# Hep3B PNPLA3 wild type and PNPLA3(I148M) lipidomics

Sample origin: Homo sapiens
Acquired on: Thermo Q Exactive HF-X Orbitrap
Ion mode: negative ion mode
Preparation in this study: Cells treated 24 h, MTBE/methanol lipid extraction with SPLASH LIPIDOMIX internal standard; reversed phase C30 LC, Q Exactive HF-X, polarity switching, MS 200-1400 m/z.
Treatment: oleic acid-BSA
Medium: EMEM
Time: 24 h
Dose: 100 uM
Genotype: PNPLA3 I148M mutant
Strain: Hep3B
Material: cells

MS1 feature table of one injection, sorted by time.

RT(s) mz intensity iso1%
701 1523.1014 4.5e4 -
703 873.5504 2.6e5 48
703 1557.1678 7.0e4 -
703 242.1759 5.9e4 -
703 499.4358 5.6e4 -
703 829.0143 5.2e4 -
704 734.5355 1.4e5 52
704 798.0158 1.4e5 -
704 832.5319 1.1e5 -
704 928.5665 1.1e5 -
704 842.5814 9.6e4 -
704 1518.1474 9.2e4 -
704 722.5135 8.7e4 -
704 797.2121 7.8e4 -
704 1529.1466 7.2e4 -
704 784.5508 6.5e4 -
704 797.4669 6.0e4 -
705 933.5795 2.5e5 -
705 1581.1802 2.0e5 86
705 911.5834 9.0e4 65
705 1618.1971 8.9e4 67
705 881.5642 8.0e4 -
705 1325.7956 7.9e4 -
705 921.5685 5.2e4 -
705 1551.2142 3.3e5 40
705 214.1346 1.4e5 -
705 804.2065 1.1e5 -
705 787.5736 1.1e5 -
705 791.0830 1.0e5 -
705 1001.5666 1.0e5 -
705 995.5492 8.5e4 -
705 758.5795 8.4e4 -
705 796.5554 6.4e4 -
705 440.4189 6.3e4 -
705 792.0709 5.4e4 -
706 927.5648 2.3e5 -
706 1555.1628 1.5e5 106
706 795.5911 1.2e5 -
706 739.5902 1.1e5 -
706 920.5174 8.0e4 -
